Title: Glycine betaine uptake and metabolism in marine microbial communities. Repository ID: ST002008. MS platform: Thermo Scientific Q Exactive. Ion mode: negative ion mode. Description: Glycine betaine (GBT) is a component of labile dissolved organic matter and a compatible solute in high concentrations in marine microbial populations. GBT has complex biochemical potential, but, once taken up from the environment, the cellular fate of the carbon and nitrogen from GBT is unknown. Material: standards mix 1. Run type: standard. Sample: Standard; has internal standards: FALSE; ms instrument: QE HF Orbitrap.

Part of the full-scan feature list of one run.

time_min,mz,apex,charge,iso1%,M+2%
13.79,90.0086,2.6e5,-,-,-
13.79,121.0397,2.3e5,-,-,-
13.79,172.0623,1.7e5,-,-,-
13.79,423.0304,1.7e5,-,-,-
13.79,72.0079,1.3e5,-,-,-
13.79,143.0703,1.1e5,-,-,-
13.80,132.9834,5.5e5,-,-,-
13.82,190.9744,2.2e5,-,-,-
13.82,129.0911,1.7e5,-,-,-
13.82,343.0463,1.5e5,-,-,-
13.82,256.9112,1.5e5,-,-,-
13.83,61.9984,2.3e5,-,-,-
13.83,215.0740,1.3e5,-,-,-
13.83,331.0001,1.2e5,-,-,-
13.83,174.9737,1.2e5,-,-,-
13.86,60.9474,2.6e5,-,-,-
13.86,61.0359,2.3e5,-,-,-
13.86,149.0083,1.4e5,-,-,-
13.88,68.0130,6.0e5,-,-,-
13.88,60.9670,5.5e5,-,-,-
13.88,122.0350,4.1e5,-,-,-
13.88,99.0189,1.8e5,-,-,-
13.88,93.0083,1.5e5,-,-,-
13.88,114.0186,1.3e5,-,-,-
13.88,284.2679,9.9e4,-,-,-
13.90,123.9011,1.5e5,-,-,-
13.91,117.9276,1.3e5,-,-,-
13.91,311.0853,8.2e4,-,-,-
13.93,136.9390,2.6e5,-,-,-
13.93,129.0548,1.5e5,-,-,-
13.93,234.9231,1.3e5,-,-,-
13.93,120.9713,8.8e4,-,-,-
13.94,133.9842,1.3e5,-,-,-
13.94,290.1192,1.2e5,-,-,-
13.94,293.1763,1.1e5,-,-,-
13.96,60.9784,3.4e5,-,-,-
13.96,60.9735,2.0e5,-,-,-
13.96,180.9887,1.3e5,-,-,-
14.00,194.9305,1.8e5,-,-,-
14.00,118.0080,1.4e5,-,-,-
